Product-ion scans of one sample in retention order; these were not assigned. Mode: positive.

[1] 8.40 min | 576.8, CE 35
558.9	100
558.2	58
462.0	27
441.0	26
463.0	24
311.1	21
482.9	13
482.0	11
451.6	10
440.0	9
531.0	9
533.0	9
536.7	9
523.1	8
517.0	8
480.5	8
396.2	8
358.8	7
559.9	7
463.7	6
552.9	6
490.1	6
535.9	6
413.5	6
487.8	5
520.7	5
390.9	5
545.3	5

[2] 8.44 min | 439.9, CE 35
421.8	100
420.7	11
439.9	11
345.8	6
325.9	5
159.0	4
422.8	4
395.9	4
395.1	3
302.7	3
344.7	3
325.0	3
396.8	2
411.4	2
380.3	2
286.4	2
303.8	2
354.2	2
379.1	2
337.2	1
340.9	1
315.8	1
369.1	1
309.3	1
382.0	1
341.6	1
438.0	1
352.3	1

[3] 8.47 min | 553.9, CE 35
534.9	100
535.9	85
438.9	30
439.8	25
536.7	25
553.9	23
159.0	20
458.9	20
465.2	19
459.9	15
523.7	15
490.9	12
509.6	12
480.1	12
441.4	11
491.9	11
341.1	10
525.3	9
417.3	8
357.4	8
449.0	7
457.9	7
476.7	7
511.5	7
378.1	7
497.2	7
494.0	6
516.8	6

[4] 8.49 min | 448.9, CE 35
431.1	100
430.2	40
355.0	35
404.6	28
159.0	21
280.8	19
334.8	16
432.0	12
407.8	11
448.9	11
387.0	9
389.6	8
428.9	7
403.0	7
405.4	7
330.9	7
371.8	6
304.0	6
335.4	6
347.1	6
378.0	6
320.5	6
251.6	6
177.1	6
338.7	5
348.2	5
349.2	5
240.8	5

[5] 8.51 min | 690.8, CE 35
672.8	100
577.2	67
596.8	59
576.3	58
555.0	39
672.2	33
605.6	20
676.9	19
671.5	19
604.6	18
637.6	17
602.7	17
673.6	15
594.6	14
353.5	14
647.0	13
610.6	12
530.3	11
601.8	10
554.1	9
518.7	8
528.3	8
579.0	8
647.9	7
475.2	7
520.5	6
422.4	6
629.1	6

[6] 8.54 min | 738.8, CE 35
720.7	100
624.9	77
602.1	67
719.9	53
602.9	47
721.8	33
624.2	29
675.7	26
645.0	17
694.2	15
653.6	15
711.7	13
637.2	12
657.9	12
466.5	12
666.7	11
645.9	11
633.0	11
738.8	10
595.8	10
622.5	10
641.8	10
644.0	9
515.2	9
710.6	9
558.1	8
550.6	8
688.7	8

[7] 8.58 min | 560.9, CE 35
542.9	100
542.1	92
466.8	30
446.9	28
424.2	27
424.8	27
465.9	22
489.0	17
445.8	17
543.8	16
517.0	14
532.7	12
490.0	12
465.2	11
540.8	11
480.1	10
519.9	9
449.2	9
504.2	9
460.9	8
524.2	8
528.8	8
344.7	8
493.8	7
415.1	6
531.6	6
524.9	6
560.5	6

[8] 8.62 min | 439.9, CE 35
421.9	100
421.0	22
439.9	11
422.7	7
346.0	6
159.1	4
325.0	4
397.8	3
345.0	3
395.2	3
398.9	3
396.1	2
326.0	2
303.9	2
383.2	2
302.9	2
354.9	1
418.9	1
367.3	1
411.5	1
294.7	1
408.1	1

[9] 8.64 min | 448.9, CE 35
431.0	100
354.9	30
158.8	27
430.0	26
432.0	17
352.7	14
405.1	14
312.8	13
429.2	11
280.9	11
448.8	10
404.3	10
413.5	10
403.0	9
332.2	9
335.0	8
387.1	8
260.9	8
408.1	8
420.3	7
370.1	7
353.6	7
262.1	7
366.7	7
337.1	6
422.2	6
375.2	6
312.0	5

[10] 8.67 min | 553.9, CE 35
536.0	100
535.2	84
439.8	74
537.1	46
159.0	42
438.8	39
460.0	34
459.1	28
465.1	21
508.1	19
477.6	18
478.6	14
490.2	13
380.3	11
394.1	10
509.0	10
480.2	9
510.1	9
482.8	8
288.4	8
462.9	7
491.7	7
496.2	7
476.4	7
516.9	7
381.0	6
435.9	6
456.1	6

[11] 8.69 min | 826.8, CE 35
690.8	100
808.2	35
712.9	26
809.2	26
711.8	21
689.8	19
790.9	15
732.6	12
785.2	10
731.9	9
729.7	9
782.4	9
747.9	8
624.6	8
781.7	7
797.3	7
803.9	7
527.4	6
706.0	6
739.0	6
707.9	6
761.9	5
672.1	5
817.0	5
675.5	4
701.4	4
544.9	4
525.0	4

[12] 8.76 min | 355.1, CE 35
267.1	100
337.0	14
284.9	13
339.1	4
261.0	3
313.8	2
336.4	2
354.9	2
269.1	2
257.1	2
311.0	1
132.9	1
337.8	1

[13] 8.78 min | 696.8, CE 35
561.0	100
560.4	23
582.9	18
679.0	14
603.0	7
679.9	6
678.1	6
625.0	4
602.2	4
582.3	3
600.5	3
541.1	2
651.8	2
510.3	2
655.7	2
615.7	1
648.1	1
635.9	1
660.6	1
609.3	1
652.5	1
696.8	1
662.2	1
613.7	1
537.1	1

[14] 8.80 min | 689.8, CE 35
673.0	100
576.8	69
672.2	61
597.0	51
576.0	43
596.4	37
554.8	21
579.6	18
674.1	17
553.8	16
540.9	15
633.2	15
572.3	14
649.6	13
510.6	12
538.1	11
583.7	10
555.6	10
242.8	9
615.0	9
529.1	8
474.1	8
491.2	7
460.9	7
663.4	7
659.1	7
513.8	6
521.0	6

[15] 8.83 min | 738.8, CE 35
720.7	100
624.9	85
602.9	79
623.9	66
719.9	53
601.9	53
644.0	40
644.9	39
721.4	36
640.9	22
694.9	20
692.7	18
676.5	17
642.4	16
702.1	16
710.1	16
638.2	14
693.9	13
626.8	13
700.1	13
446.4	12
722.7	10
702.8	10
649.1	9
557.2	8
738.7	8
685.9	8
675.7	8

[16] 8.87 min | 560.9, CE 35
542.8	100
542.0	42
466.9	41
424.9	32
561.1	31
543.8	28
445.8	26
447.0	23
424.2	23
516.9	18
498.5	16
516.1	14
489.2	12
466.2	11
500.3	9
396.7	9
158.9	8
448.5	8
484.2	7
444.9	7
473.5	6
528.8	6
356.3	6
533.0	5
373.4	5
475.9	5
489.8	5
471.7	5

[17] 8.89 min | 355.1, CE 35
267.1	100
336.9	23
285.0	16
339.1	9
260.9	4
337.9	3
244.2	2
269.2	2
310.9	2
335.0	2
278.7	2
283.0	2
326.8	2
308.6	2
313.2	1
254.9	1
314.0	1

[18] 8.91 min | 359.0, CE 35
340.9	100
327.0	15
264.9	13
358.7	8
268.9	6
339.0	6
343.0	4
342.1	4
270.0	4
244.2	3
173.1	3
271.1	3
314.9	2
289.0	2
331.1	2
260.8	2
266.6	2
317.6	2
359.4	2
273.1	2
356.4	2
316.0	2
223.0	2
214.1	1
286.2	1
353.1	1
261.9	1
272.1	1

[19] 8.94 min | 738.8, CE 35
602.9	100
624.0	87
721.1	85
624.9	80
643.8	40
720.2	32
644.8	29
661.3	24
697.3	22
701.6	18
706.9	15
601.7	14
689.0	12
653.9	12
703.0	11
667.4	11
648.6	11
489.0	10
675.9	10
694.2	9
326.9	9
717.9	9
522.7	9
705.2	8
638.8	8
606.9	8
575.4	8
719.0	8

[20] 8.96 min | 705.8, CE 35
568.9	100
687.9	95
611.6	89
687.3	81
591.2	76
592.0	76
661.2	36
570.0	36
705.6	33
645.2	31
593.0	26
662.3	22
523.5	22
424.0	21
503.1	20
615.4	19
590.0	19
544.6	18
358.3	18
621.6	16
677.0	16
248.0	14
433.2	12
659.9	11
626.1	11
676.1	11
669.8	11
663.7	10

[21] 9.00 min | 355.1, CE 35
267.1	100
284.7	12
337.0	10
338.9	5
260.9	2
336.3	2
335.1	2
311.1	1
354.9	1
254.5	1
269.0	1
326.6	1
262.0	1

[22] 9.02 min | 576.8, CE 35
559.0	100
558.1	59
463.0	27
533.0	19
482.9	19
440.9	16
462.4	12
532.2	12
536.0	10
560.0	10
576.6	8
439.9	7
476.7	7
480.4	7
540.8	7
530.3	6
281.1	6
517.1	6
310.9	5
549.1	5
479.6	4
504.0	4
534.9	4
443.8	4
481.8	4
324.8	4
499.8	4
501.5	3

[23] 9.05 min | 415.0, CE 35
326.9	100
396.8	47
344.9	15
397.9	14
321.0	13
394.7	7
321.9	7
415.0	6
300.4	6
279.0	6
301.1	5
384.7	5
344.0	4
370.9	4
399.0	3
342.9	3
379.1	3
351.9	3
312.1	3
327.6	2
302.9	2
354.9	2
302.1	2
373.6	2
353.0	2
342.2	2
334.9	2
309.1	2

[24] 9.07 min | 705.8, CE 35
687.1	100
688.0	68
591.3	50
568.8	48
592.1	27
611.4	25
424.1	24
569.8	22
588.7	13
689.0	12
659.8	12
555.5	10
705.5	10
266.0	10
606.0	10
661.0	9
497.8	9
642.9	8
632.4	8
664.2	8
444.9	8
609.3	8
564.2	8
566.0	7
481.8	7
647.1	7
586.1	7
673.7	7

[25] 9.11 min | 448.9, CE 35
430.9	100
334.8	31
355.0	26
404.4	22
429.7	22
431.9	19
421.2	16
313.0	14
402.1	13
354.3	11
358.0	11
312.1	11
405.5	10
372.1	8
386.6	8
403.0	7
159.0	6
378.8	6
351.0	6
281.0	5
284.0	5
148.2	4
388.1	4
323.2	4
351.9	4
375.3	4
348.4	4
183.2	3

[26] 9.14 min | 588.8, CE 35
570.9	100
452.7	55
474.9	43
570.2	33
495.0	27
473.8	18
569.0	15
571.7	14
588.6	10
493.9	8
558.6	7
431.4	6
463.6	6
512.8	6
322.9	6
545.2	6
448.8	5
544.3	5
543.2	5
492.7	5
552.9	4
465.5	4
530.0	4
394.2	3
272.0	3
530.8	3
526.1	3
412.1	3

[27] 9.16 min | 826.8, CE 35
690.9	100
808.3	57
689.8	56
711.8	34
708.3	29
712.8	27
809.1	26
732.8	23
598.9	17
560.6	13
792.1	11
798.9	10
598.2	9
545.1	9
739.1	9
706.4	8
698.1	7
782.1	6
769.7	6
729.7	6
600.0	6
728.4	6
721.6	6
718.7	6
736.5	6
786.5	6
824.9	5
554.0	5

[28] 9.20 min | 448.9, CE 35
430.7	100
355.0	43
431.4	35
429.7	29
334.7	21
158.8	17
354.1	12
307.1	11
405.2	11
390.2	10
312.7	8
432.4	8
365.0	8
329.1	7
449.2	7
418.7	7
387.1	7
280.8	6
352.6	6
372.8	6
256.9	6
165.0	6
222.1	6
402.2	5
359.0	5
358.2	5
303.0	5
389.0	5

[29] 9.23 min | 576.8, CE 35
558.9	100
558.1	46
463.0	33
462.2	27
533.2	23
482.9	22
535.7	22
478.8	15
529.7	13
521.1	8
482.2	8
439.6	8
474.1	8
516.4	8
441.0	7
568.2	7
502.6	7
221.2	7
390.9	7
504.3	7
514.5	6
485.1	6
475.0	6
553.4	6
498.5	6
434.3	5
533.8	5
559.8	5

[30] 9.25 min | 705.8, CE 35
687.5	100
590.6	44
591.9	29
569.0	22
570.0	20
423.8	20
572.5	17
688.3	14
611.9	14
611.2	13
661.4	13
633.3	12
617.8	12
662.5	11
620.7	10
608.6	9
643.2	9
655.0	8
420.7	8
548.0	7
475.0	7
493.8	7
609.8	6
642.2	6
623.4	6
660.4	6
508.1	5
647.0	5

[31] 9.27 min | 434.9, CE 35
416.9	100
340.8	76
415.9	31
417.8	14
434.9	13
358.8	8
398.8	8
278.8	7
374.2	7
338.7	6
280.9	6
391.3	6
389.9	5
404.2	5
294.0	5
321.5	5
346.1	5
299.1	4
320.9	4
393.1	4
398.0	4
297.5	3
349.2	3
312.3	3
357.3	3
320.1	3
392.0	3
253.0	3

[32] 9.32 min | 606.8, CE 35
588.9	100
587.9	72
512.6	44
493.0	31
470.8	31
589.9	31
491.7	26
334.9	12
470.1	11
535.0	11
510.3	10
534.0	9
606.7	9
570.7	8
585.7	8
383.8	8
545.0	7
469.4	7
459.6	7
559.6	6
519.2	6
511.6	6
569.1	6
542.9	6
432.1	6
480.7	6
502.3	5
574.8	5

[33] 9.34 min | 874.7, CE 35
759.9	100
760.7	99
856.7	65
855.8	65
738.8	51
738.0	48
857.5	25
778.4	23
734.6	21
828.6	21
605.1	20
814.6	20
761.9	19
839.4	19
742.1	17
830.9	14
837.9	13
776.9	12
806.8	12
800.6	12
785.8	11
601.8	11
826.8	10
631.3	10
858.8	10
793.6	10
780.4	10
740.1	9

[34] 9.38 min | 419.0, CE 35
401.1	100
324.9	30
400.4	29
403.0	25
304.8	11
329.0	7
418.6	6
401.9	6
330.1	5
374.5	4
383.0	3
331.0	3
325.9	3
323.1	2
283.1	2
318.9	2
375.2	2
373.1	2
282.2	2
391.2	2
377.6	2
376.0	1
339.0	1
342.2	1
387.2	1
371.7	1
390.0	1
347.2	1

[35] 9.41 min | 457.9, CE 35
439.2	100
439.9	90
158.9	68
440.9	58
364.0	56
362.9	55
343.8	41
414.0	38
423.1	25
329.5	21
386.2	20
321.9	17
245.6	16
342.6	15
443.0	15
366.2	14
323.3	14
165.0	13
346.2	13
412.0	12
359.4	12
358.8	11
369.2	11
398.1	10
429.8	10
326.8	9
259.1	9
341.8	9

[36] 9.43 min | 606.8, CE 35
588.7	100
513.0	51
587.8	29
511.8	22
491.8	19
492.9	16
606.9	16
470.0	15
471.0	13
589.8	9
526.8	8
509.1	7
543.0	6
562.2	6
475.0	6
446.0	6
578.9	6
510.8	5
544.0	5
387.2	5
573.9	5
522.4	5
518.2	5
487.8	5
519.5	4
379.2	4
563.1	4
570.6	4

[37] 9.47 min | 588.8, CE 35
572.9	100
496.9	74
573.9	60
572.0	50
477.0	50
454.6	44
475.9	24
550.0	15
461.2	12
429.9	12
529.8	10
546.0	10
433.3	10
393.5	9
547.0	8
506.2	8
503.0	8
374.9	7
453.4	7
389.2	7
469.1	7
558.8	7
361.0	7
555.5	6
528.8	6
527.3	6
444.2	6
562.9	6

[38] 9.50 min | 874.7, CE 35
855.7	100
856.8	93
760.9	86
759.7	73
738.7	65
737.9	47
810.6	37
864.1	32
779.5	28
833.7	28
852.9	27
683.8	23
857.6	22
692.7	20
633.5	19
830.8	19
814.5	18
821.0	16
768.5	16
812.4	16
749.5	16
746.7	15
646.2	14
691.1	14
472.2	14
742.2	14
743.2	14
828.8	13

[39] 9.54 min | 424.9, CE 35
158.9	100
407.0	58
331.0	36
406.2	36
329.8	14
408.0	13
379.2	10
311.0	8
405.3	7
381.2	7
383.9	7
424.7	6
389.6	6
383.0	6
423.1	6
288.9	6
396.0	5
336.1	4
352.3	4
397.1	4
380.2	3
362.9	3
365.2	3
245.8	3
403.9	3
376.9	3
217.2	3
359.5	3

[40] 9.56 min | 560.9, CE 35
542.9	100
466.9	43
542.2	21
425.1	20
541.6	20
543.8	15
446.8	12
424.1	10
529.0	10
484.9	10
500.9	9
465.8	9
361.1	8
441.5	8
534.2	7
487.9	6
551.5	6
516.8	6
399.2	6
498.2	5
519.3	5
403.1	5
159.1	4
458.8	4
515.2	4
549.5	4
371.6	4
524.2	4

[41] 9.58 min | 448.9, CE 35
430.9	100
355.0	30
335.0	26
430.1	25
428.8	19
388.2	17
405.0	17
313.2	13
448.9	10
390.0	10
311.8	10
368.8	9
356.9	8
267.2	8
350.8	8
300.7	7
403.5	6
372.7	6
238.1	6
404.2	6
347.0	6
358.1	5
330.3	5
420.5	5
229.2	5
158.8	5
395.2	5
363.0	5

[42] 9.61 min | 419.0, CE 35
401.0	100
325.0	41
403.1	30
305.0	26
402.3	13
400.4	9
324.3	6
282.6	6
329.1	5
330.1	4
390.7	4
347.6	4
374.8	4
330.9	3
342.6	3
254.8	3
374.0	3
345.5	3
373.0	3
274.7	3
259.1	3
180.9	2
399.1	2
371.1	2
325.8	2
351.9	2
332.9	2
378.0	2

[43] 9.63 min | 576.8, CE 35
558.9	100
482.7	42
557.9	21
463.0	21
441.1	17
480.9	13
547.5	13
532.0	13
517.0	11
462.1	11
439.9	10
507.8	8
359.1	7
576.9	7
475.0	7
310.2	7
314.2	6
559.9	6
396.0	6
515.0	6
430.8	6
561.6	5
433.8	5
444.3	5
505.2	5
496.8	5
344.8	4
535.6	4

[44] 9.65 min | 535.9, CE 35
421.9	100
519.0	80
517.8	66
439.6	59
519.9	27
516.8	22
421.0	20
491.0	17
441.4	13
344.5	10
477.0	9
505.0	8
491.9	8
475.2	7
403.0	7
535.9	7
512.0	6
495.1	6
440.7	6
423.3	6
455.5	6
416.2	6
447.5	6
452.2	6
498.9	6
500.3	5
329.3	5
437.5	5

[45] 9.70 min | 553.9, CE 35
535.9	100
535.0	52
439.1	22
553.8	18
439.8	18
458.9	17
493.8	13
159.0	12
421.0	11
537.0	11
458.1	11
525.1	10
506.9	9
433.3	9
417.9	9
491.1	8
417.0	7
445.2	7
408.3	6
419.4	6
409.0	6
523.5	6
526.0	6
533.8	5
304.1	5
478.9	5
460.2	5
509.3	5

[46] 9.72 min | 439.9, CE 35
421.9	100
421.1	37
439.8	23
159.0	8
345.3	8
303.0	8
324.6	5
423.2	4
343.2	4
321.9	3
366.9	3
346.1	3
397.7	3
252.1	2
352.0	2
394.9	2
279.3	2
306.8	2
383.1	2
355.5	2
325.7	2
368.0	2
320.1	1
375.0	1
161.2	1
351.1	1
396.1	1
310.3	1

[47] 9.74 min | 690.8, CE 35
672.7	100
596.6	20
554.9	16
594.0	15
673.7	14
553.9	11
577.1	10
576.3	10
671.3	10
566.2	8
293.0	7
574.2	6
226.3	6
571.6	6
690.7	6
658.8	6
504.5	6
390.4	6
609.5	6
646.2	5
653.6	5
631.5	5
514.0	5
648.2	5
543.4	5
595.0	5
518.6	5
477.3	5

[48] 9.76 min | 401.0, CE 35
385.0	100
382.9	24
386.0	19
384.2	14
307.1	8
382.1	6
357.0	5
386.9	4
400.8	3
306.3	3
286.8	3
373.1	3
303.1	2
381.0	2
264.9	2
323.9	2
320.9	1
329.1	1
343.4	1
327.3	1
273.1	1
337.5	1
312.2	1
314.3	1
339.7	1

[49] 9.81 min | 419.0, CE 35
401.0	100
403.1	22
324.8	19
400.3	12
304.9	12
401.9	8
374.9	6
399.1	4
418.6	4
408.9	3
328.7	3
339.1	3
304.0	3
323.1	3
346.8	3
374.0	3
330.1	2
359.0	2
326.8	2
387.2	2
372.9	2
392.4	2
353.9	1
404.4	1
282.8	1
262.2	1
363.2	1
268.1	1

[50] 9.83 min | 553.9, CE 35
535.9	100
534.9	58
458.9	22
459.9	18
439.7	15
159.0	12
512.9	12
439.0	11
482.3	10
417.0	9
453.4	8
494.0	8
479.3	8
437.8	6
553.7	6
509.1	6
395.2	5
231.4	5
495.0	5
396.8	5
526.3	5
336.2	4
533.5	4
421.9	4
417.9	4
510.9	4
389.3	4
458.2	4

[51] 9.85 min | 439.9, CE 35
422.9	100
421.9	68
424.0	62
159.0	57
346.9	18
412.4	15
396.0	13
326.9	10
397.0	9
325.9	8
356.1	7
439.6	7
413.3	6
346.2	6
395.0	6
408.6	6
304.9	6
399.2	5
364.2	5
398.1	4
374.1	4
384.0	4
384.6	4
414.2	3
342.1	3
337.1	3
399.9	3
387.2	3

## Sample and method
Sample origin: Homo sapiens
Acquired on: Thermo LTQ XL
Fraction: gel slice 2
Material: sweat
Method: gel loaded with 175ug_Peptide
Treatment: exercise on treadmill
This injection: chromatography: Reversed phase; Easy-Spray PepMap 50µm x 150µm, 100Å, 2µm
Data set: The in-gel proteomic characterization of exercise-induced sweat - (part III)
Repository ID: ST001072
